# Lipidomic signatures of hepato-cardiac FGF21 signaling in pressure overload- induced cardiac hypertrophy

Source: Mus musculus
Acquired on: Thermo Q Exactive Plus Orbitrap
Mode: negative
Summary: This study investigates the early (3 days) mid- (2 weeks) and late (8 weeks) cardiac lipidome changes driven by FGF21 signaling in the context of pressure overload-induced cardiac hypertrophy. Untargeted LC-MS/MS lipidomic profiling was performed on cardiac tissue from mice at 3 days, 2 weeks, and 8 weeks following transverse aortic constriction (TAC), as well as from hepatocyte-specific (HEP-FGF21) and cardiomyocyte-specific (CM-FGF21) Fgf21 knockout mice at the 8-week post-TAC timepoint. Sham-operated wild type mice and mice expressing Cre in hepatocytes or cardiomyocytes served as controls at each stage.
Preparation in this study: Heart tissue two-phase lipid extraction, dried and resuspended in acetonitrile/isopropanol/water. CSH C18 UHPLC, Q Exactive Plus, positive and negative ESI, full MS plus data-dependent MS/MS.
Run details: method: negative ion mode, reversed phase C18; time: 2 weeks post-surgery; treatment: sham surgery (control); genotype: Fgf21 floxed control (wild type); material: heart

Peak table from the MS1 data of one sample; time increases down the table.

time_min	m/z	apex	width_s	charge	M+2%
7.57	273.0169	1.3e5	30	-	-
7.57	479.0342	1.1e5	9	-	-
7.57	229.0090	9.6e4	36	-	-
7.57	984.5136	9.1e4	9	-	-
7.57	154.9913	8.3e4	33	-	-
7.57	230.9882	8.0e4	15	-	-
7.57	840.5944	7.8e4	12	-	-
7.57	435.0279	7.0e4	18	-	-
7.57	467.0341	6.4e4	24	-	-
7.58	794.5349	1.1e5	11	-	-
7.58	433.0121	1.0e5	33	-	-
7.58	212.9973	9.3e4	10	-	-
7.58	321.0181	8.8e4	39	-	-
7.58	308.9982	8.6e4	33	-	-
7.58	823.5516	8.3e4	12	-	-
7.58	477.0381	7.7e4	36	-	-
7.58	493.0498	7.1e4	19	-	-
7.58	511.0219	6.8e4	19	-	-
7.58	303.0076	6.6e4	30	-	-
7.58	277.0108	6.5e4	11	-	-
7.59	218.9880	1.5e5	33	-	-
7.59	356.9998	1.0e5	29	-	-
7.59	777.5648	9.0e4	5	-	-
7.59	335.0143	7.1e4	11	-	-
7.59	563.0534	6.9e4	13	-	-
7.59	417.0175	6.8e4	14	-	-
7.60	355.0204	1.6e5	38	-	-
7.60	950.5595	1.1e5	9	1	-
7.60	301.0120	1.0e5	31	-	-
7.60	776.5617	9.3e4	10	-	-
7.60	429.0370	8.8e4	25	-	-
7.60	281.0057	7.2e4	18	-	-
7.62	985.5122	1.5e5	11	1	-
7.62	170.9863	1.4e5	48	-	-
7.62	197.0023	8.6e4	34	-	-
7.62	264.9910	7.5e4	32	-	-
7.62	485.0251	7.1e4	30	-	-
7.62	707.0540	7.0e4	13	-	-
7.62	567.0286	6.6e4	16	-	-
7.64	259.0010	1.6e5	29	-	-
7.64	333.0187	1.1e5	17	-	-
7.64	289.0118	8.2e4	32	-	-
7.64	904.5699	6.9e4	10	-	-
7.64	206.9720	6.9e4	12	-	-
7.64	341.8580	6.7e4	23	-	-
7.65	193.9258	2.6e5	86	-	-
7.65	188.9971	1.5e5	34	-	-
7.65	200.1185	1.2e5	33	-	-
7.65	226.9943	1.1e5	34	-	-
7.65	283.0013	1.0e5	39	-	-
7.65	793.5597	1.0e5	9	-	-
7.65	255.0261	9.3e4	26	-	-
7.65	353.0247	9.2e4	31	-	-
7.65	575.0531	7.6e4	32	-	-
7.65	253.0105	6.8e4	8	-	-
7.65	327.0079	6.6e4	11	-	-
7.65	597.0192	6.5e4	12	-	-
7.65	332.9987	6.4e4	31	-	-
7.66	212.9102	1.3e5	24	-	-
7.66	768.5372	1.2e5	21	-	-
7.66	431.0163	8.8e4	40	-	-
7.66	363.0096	8.0e4	17	-	-
7.66	453.0188	7.0e4	15	-	-
7.66	207.0044	6.7e4	32	-	-
7.66	591.0477	6.4e4	22	-	-
7.67	742.5407	1.7e5	9	1	-
7.67	383.0156	1.1e5	34	-	-
7.67	319.0026	1.1e5	33	-	-
7.67	565.0489	7.8e4	31	-	-
7.67	220.9837	7.7e4	31	-	-
7.67	389.0066	7.7e4	29	-	-
7.67	297.1628	7.7e4	38	-	-
7.67	279.0064	7.6e4	20	-	-
7.67	397.0311	7.4e4	37	-	-
7.67	559.0219	7.3e4	27	-	-
7.67	862.4559	6.8e4	9	-	-
7.67	457.0319	6.7e4	15	-	-
7.68	840.5769	2.2e5	11	1	-
7.68	912.4562	1.6e5	11	-	-
7.68	381.0200	9.6e4	37	-	-
7.68	202.9929	9.4e4	32	-	-
7.68	230.9882	8.6e4	11	-	-
7.68	245.0042	8.2e4	9	-	-
7.68	369.0363	8.1e4	30	-	-
7.68	493.0308	7.3e4	7	-	-
7.68	698.5146	6.5e4	9	-	-
7.69	351.0092	1.3e5	30	-	-
7.69	339.0087	9.5e4	34	-	-
7.69	583.0402	8.7e4	37	-	-
7.69	180.9884	8.6e4	40	-	-
7.69	533.0427	8.3e4	30	-	-
7.69	240.9904	7.4e4	27	-	-
7.69	331.0231	7.0e4	11	-	-
7.69	595.0407	6.9e4	10	-	-
7.69	459.0278	6.6e4	14	-	-
7.70	399.0106	9.7e4	19	-	-
7.70	276.9918	8.2e4	20	-	-
7.70	221.0037	6.6e4	25	-	-
7.70	417.0176	6.6e4	5	-	-
7.72	832.5130	8.6e4	14	1	-
7.72	579.0281	8.0e4	37	-	-
7.72	569.0451	7.3e4	9	-	-
7.72	216.9923	7.0e4	27	-	-
7.73	473.2831	1.1e5	35	-	-
7.73	212.9974	9.1e4	13	-	-
7.73	443.0164	7.4e4	17	-	-
7.73	435.0080	7.1e4	5	-	-
7.74	731.4887	1.4e5	13	-	-
7.74	876.4497	7.7e4	11	1	-
7.74	307.0024	7.4e4	5	-	-
7.74	633.0374	7.0e4	37	-	-
7.74	881.6025	6.6e4	4	-	-
7.74	553.0510	6.5e4	5	-	-
7.75	890.5755	2.6e5	9	1	-
7.75	317.0071	9.0e4	10	-	-
7.75	214.9931	8.8e4	36	-	-
7.75	577.0322	7.8e4	38	-	-
7.75	575.0163	6.4e4	20	-	-
7.76	782.5351	8.8e4	14	-	-
7.78	787.5983	3.3e5	10	1	16
7.78	339.2004	1.0e5	41	-	-
7.78	268.9858	8.5e4	20	-	-
7.78	567.0285	8.4e4	7	-	-
7.78	783.5387	7.5e4	6	-	-
7.78	235.0032	7.0e4	13	-	-
7.78	732.4924	6.9e4	9	-	-
7.79	911.5669	2.9e5	7	1	-
7.79	736.5520	1.3e5	8	1	-
7.79	863.4378	9.8e4	8	-	-
7.79	395.0153	8.3e4	34	-	-
7.79	230.9883	8.0e4	4	-	-
7.79	641.0450	7.4e4	21	-	-
7.79	729.0573	6.7e4	8	-	-
7.80	659.0360	9.4e4	18	-	-
7.80	906.5517	8.7e4	4	-	-
7.80	637.0334	8.6e4	14	-	-
7.82	683.0351	7.0e4	7	-	-
7.82	573.0570	6.6e4	11	-	-
7.83	643.0412	7.2e4	24	-	-
7.83	571.0413	6.9e4	35	-	-
7.84	890.4654	2.4e5	8	1	-
7.84	799.5495	1.9e5	11	-	-
7.84	231.9313	1.6e5	38	-	-
7.84	349.0136	1.2e5	39	-	-
7.84	568.4951	1.1e5	6	-	-
7.84	285.0006	9.5e4	30	-	-
7.84	621.0383	7.8e4	14	-	-
7.84	363.0296	7.1e4	12	-	-
7.84	653.0450	6.4e4	26	-	-
7.85	791.5927	8.2e4	6	-	-
7.87	791.5648	3.3e5	17	-	-
7.87	776.5443	2.6e5	10	-	-
7.87	747.1831	1.5e5	10	-	-
7.87	760.5297	1.3e5	14	-	-
7.87	395.0354	6.8e4	18	-	-
7.88	892.4054	1.6e5	11	1	54
7.88	889.4055	1.1e5	12	-	-
7.88	768.5553	8.7e4	9	-	-
7.89	890.4045	1.5e5	11	-	-
7.89	815.5041	1.3e5	11	-	-
7.91	745.8437	1.7e5	6	-	-
7.91	186.7560	7.0e4	5	-	-
7.91	483.0086	6.8e4	11	-	-
7.92	745.8513	1.4e5	8	-	-
7.92	886.4055	1.3e5	6	-	-
7.92	748.1871	7.6e4	10	-	-
7.92	381.0005	6.5e4	11	-	-
7.93	814.5012	2.1e5	13	-	-
7.93	334.9974	7.0e4	16	-	-
7.93	600.5217	6.7e4	14	-	-
7.94	850.4476	1.7e5	11	-	-
7.94	904.6080	1.5e5	10	-	-
7.94	465.0187	9.3e4	6	-	-
7.94	762.5371	7.9e4	13	-	-
7.94	173.0808	6.7e4	49	-	-
7.96	891.4065	1.2e5	13	-	-
7.96	865.4128	8.5e4	4	-	-
7.96	503.0164	7.3e4	11	-	-
7.97	897.4471	1.4e5	15	-	-
7.98	152.9952	8.8e4	6	-	-
7.99	174.9550	2.2e5	34	-	-
7.99	1488.0439	1.9e5	8	1	-
7.99	527.0350	9.8e4	22	-	-
7.99	495.0290	8.9e4	8	-	-
7.99	577.0322	8.6e4	36	-	-
7.99	451.0394	7.7e4	10	-	-
7.99	435.0076	7.4e4	4	-	-
8.00	925.4746	1.6e5	8	-	-
8.00	471.0097	7.9e4	14	-	-
8.00	427.0412	6.8e4	6	-	-
8.01	367.0042	9.6e4	36	-	-
8.01	565.0123	8.9e4	31	-	-
8.01	722.5134	7.9e4	9	-	-
8.01	451.0028	7.4e4	35	-	-
8.01	591.0477	7.0e4	25	-	-
8.01	637.0332	6.6e4	29	-	-
8.03	204.9886	8.1e4	4	-	-
8.03	453.0188	7.1e4	31	-	-
8.03	284.9971	6.8e4	4	-	-
8.04	924.4724	2.7e5	9	-	-
8.04	212.9972	9.4e4	12	-	-
8.04	399.0104	9.0e4	31	-	-
8.04	655.0228	8.5e4	9	-	-
8.04	865.4521	8.3e4	4	-	-
8.04	555.0295	8.3e4	15	-	-
8.04	623.0541	8.0e4	15	-	-
8.04	513.0193	7.8e4	35	-	-
8.04	549.0377	7.7e4	5	-	-
8.04	333.0185	7.3e4	3	-	-
8.04	411.0107	6.8e4	5	-	-
8.04	573.0377	6.8e4	17	-	-
8.05	152.9956	9.7e4	11	-	-
8.05	202.9929	8.3e4	8	-	-
8.05	925.4535	8.0e4	9	-	-
8.05	235.0030	7.9e4	18	-	-
8.05	926.4555	7.9e4	8	-	-
8.05	449.0069	7.5e4	18	-	-
8.05	229.0090	7.4e4	6	-	-
8.05	481.0133	7.3e4	8	-	-
8.05	299.0156	7.1e4	9	-	-
8.06	633.0375	9.1e4	29	-	-
8.07	808.5511	1.2e5	8	-	-
8.07	889.4533	9.6e4	12	-	-
8.07	381.0201	8.7e4	31	-	-
8.07	205.0086	8.3e4	10	-	-
8.07	537.0178	7.7e4	4	-	-
8.07	879.4566	6.8e4	5	-	-
8.07	266.9900	6.6e4	5	-	-
8.08	603.0479	7.6e4	9	-	-
8.08	912.4212	7.2e4	8	-	-
8.08	287.0127	7.0e4	10	-	-
8.08	843.5864	6.9e4	11	-	-
8.08	539.0351	6.7e4	11	-	-
8.09	160.9726	1.5e5	54	-	-
8.09	841.5205	1.1e5	15	-	-
8.09	637.0504	7.7e4	7	-	-
8.09	885.5500	6.6e4	9	-	-
8.11	856.5990	1.6e5	18	-	-
8.11	918.4206	1.1e5	11	1	-
8.11	862.5618	1.1e5	15	-	-
8.11	563.0339	7.1e4	24	-	-
8.11	925.5823	6.8e4	8	-	-
8.12	559.0414	9.8e4	27	-	-
8.12	245.0039	7.3e4	11	-	-
8.12	505.0119	7.0e4	9	-	-
8.13	609.0388	8.6e4	33	-	-
8.13	916.4204	8.4e4	11	1	-
8.13	902.4653	8.2e4	13	-	-
8.13	627.0294	6.6e4	26	-	-
8.14	762.5662	1.7e5	18	-	-
8.14	838.5521	9.4e4	11	-	-
8.14	187.9408	8.2e4	29	-	-
8.14	773.2338	7.4e4	7	-	-
8.16	325.1849	1.5e5	49	-	-
8.16	734.5147	1.2e5	13	1	-
8.16	311.1693	1.2e5	26	-	-
8.16	915.4215	9.0e4	10	-	-
8.16	623.0347	7.1e4	9	-	-
8.17	198.8636	1.4e5	19	-	-
8.17	655.0609	7.2e4	23	-	-
8.17	595.0227	6.7e4	38	-	-
8.18	920.4607	3.1e5	12	-	-
8.18	840.5170	2.0e5	12	-	-
8.18	317.0071	8.8e4	6	-	-
8.18	816.5565	8.6e4	9	1	-
8.18	427.0215	7.1e4	21	-	-
8.18	157.8997	6.5e4	20	-	-
8.19	201.8582	2.7e5	20	-	-
8.19	268.9857	8.8e4	26	-	-
8.19	267.0100	7.9e4	19	-	-
8.20	234.9996	8.4e4	32	-	-
8.20	202.8564	8.0e4	13	-	-
8.20	363.0297	7.5e4	14	-	-
8.20	555.0093	7.2e4	15	-	-
8.20	547.0586	6.8e4	20	-	-
8.20	477.0381	6.7e4	25	-	-
8.20	331.0227	6.7e4	21	-	-
8.20	861.4602	6.6e4	10	-	-
8.20	389.0063	6.5e4	31	-	-
8.21	152.9956	8.9e4	3	-	-
8.21	349.0137	8.9e4	24	-	-
8.21	707.0540	6.7e4	17	-	-
8.23	515.0518	6.9e4	20	-	-
8.23	505.0121	6.7e4	20	-	-
8.23	481.3330	6.6e4	27	-	-
8.24	248.9991	7.2e4	35	-	-
8.25	864.4504	2.5e5	13	-	-
8.25	293.1763	8.6e4	66	-	-
8.25	431.0163	8.1e4	35	-	-
8.25	495.0290	7.0e4	20	-	-
8.26	220.8869	1.1e5	11	-	-
8.26	238.9946	7.1e4	24	-	-
8.26	297.1628	6.9e4	33	-	-
8.27	895.4434	1.2e5	14	-	-
8.27	437.0236	9.9e4	26	-	-
8.27	224.9979	7.3e4	18	-	-
8.28	848.4558	2.8e5	9	1	-
8.28	212.9102	2.3e5	13	-	-
8.28	170.9863	1.7e5	29	-	-
8.28	308.9982	8.6e4	24	-	-
8.28	176.9971	7.9e4	19	-	-
8.29	865.4530	1.4e5	15	1	-
8.29	214.9931	9.3e4	21	-	-
8.29	300.9920	8.4e4	34	-	-
8.29	615.0464	6.8e4	20	-	-
8.29	485.0251	6.6e4	33	-	-
8.30	897.4599	2.5e5	9	-	-
8.30	1208.7737	1.4e5	9	1	-
8.30	563.0166	6.5e4	19	-	-
8.30	445.0120	6.4e4	26	-	-
8.32	200.9972	1.3e5	18	-	-
8.32	473.2831	1.1e5	30	-	-
8.32	914.4559	1.1e5	12	-	-
8.32	896.4623	9.5e4	6	-	-
8.32	433.0120	8.6e4	25	-	-
8.32	192.9885	7.9e4	20	-	-
8.32	789.5754	7.7e4	10	-	-
8.32	215.8454	7.0e4	10	-	-
8.32	661.0320	6.8e4	29	-	-
8.32	541.0312	6.7e4	24	-	-
8.32	277.0108	6.7e4	20	-	-
8.33	752.5250	1.4e5	12	1	-
8.33	501.0366	8.9e4	31	-	-
8.33	397.0114	7.4e4	21	-	-
8.33	332.9984	7.2e4	30	-	-
8.33	194.9878	6.8e4	34	-	-
8.34	1207.7699	1.6e5	10	-	-
8.34	898.4621	1.3e5	10	-	-
8.34	206.9879	8.7e4	21	-	-
8.34	912.4557	8.6e4	13	-	-
8.34	356.9996	7.7e4	12	-	-
8.34	537.0181	6.7e4	20	-	-
8.34	601.0313	6.5e4	16	-	-
8.35	913.4543	2.8e5	11	-	-
8.35	875.5670	1.9e5	8	1	-
8.35	259.0010	1.3e5	19	-	-
8.35	569.0245	7.6e4	31	-	-
8.35	271.0013	7.0e4	23	-	-
8.35	593.0437	6.7e4	33	-	-
8.35	307.0024	6.5e4	19	-	-
8.36	200.1185	1.1e5	21	-	-
8.37	342.8558	1.6e5	11	-	-
8.37	283.0013	1.1e5	31	-	-
8.37	368.9997	8.8e4	18	-	-
8.37	207.0043	7.7e4	15	-	-
8.37	255.0063	6.8e4	23	-	-
8.39	341.8580	1.0e5	11	-	-
8.39	413.0060	6.8e4	29	-	-
8.39	296.9974	6.6e4	7	-	-
8.39	230.9880	6.4e4	7	-	-
8.40	826.5627	1.7e5	16	-	-
8.40	333.0186	9.7e4	25	-	-
8.40	212.9973	9.6e4	20	-	-
8.40	417.0173	8.5e4	25	-	-
8.40	180.9883	8.0e4	28	-	-
8.40	331.0030	7.0e4	21	-	-
8.40	240.9903	7.0e4	31	-	-
8.40	517.0312	6.8e4	29	-	-
8.40	623.0346	6.6e4	16	-	-
8.40	611.0342	6.5e4	27	-	-
8.41	291.0075	1.3e5	22	-	-
8.41	245.0042	9.3e4	12	-	-
8.41	451.0392	8.1e4	26	-	-
8.41	391.0023	7.2e4	26	-	-
8.42	851.6013	8.1e4	6	-	-
8.42	385.0116	6.8e4	22	-	-
8.42	276.9917	6.4e4	17	-	-
8.43	767.5458	2.0e5	10	1	-
8.43	186.9978	1.1e5	21	-	-
8.43	305.0233	9.3e4	21	-	-
8.43	369.0361	8.6e4	21	-	-
8.43	511.0402	8.1e4	25	-	-
8.44	383.0157	9.6e4	27	-	-
8.44	419.0330	9.3e4	19	-	-
8.44	519.0272	8.2e4	23	-	-
8.44	320.9983	7.0e4	19	-	-
8.44	255.0261	7.0e4	19	-	-
8.44	335.0143	6.9e4	19	-	-
8.44	399.0272	6.6e4	17	-	-
8.44	347.0344	6.5e4	8	-	-
8.45	387.0270	9.8e4	21	-	-
8.45	487.0208	9.4e4	26	-	-
8.45	469.0298	9.4e4	24	-	-
8.45	187.9772	7.5e4	15	-	-
8.45	315.0078	7.2e4	37	-	-
8.45	591.0477	6.7e4	6	-	-
8.45	401.0427	6.6e4	19	-	-
8.46	842.5922	1.7e5	9	-	-
8.46	455.0143	1.1e5	19	-	-
8.46	533.0428	7.4e4	21	-	-
8.46	379.0406	6.8e4	10	-	-
8.46	675.0475	6.7e4	31	-	-
8.46	625.0501	6.7e4	17	-	-
8.48	913.5815	2.1e5	10	1	-
8.48	1026.5236	1.6e5	24	-	-
8.48	801.5494	1.4e5	14	-	-
8.48	152.9957	1.1e5	16	-	-
8.48	339.0088	1.1e5	25	-	-
8.48	551.0338	1.0e5	29	-	-
8.48	319.0027	7.9e4	19	-	-
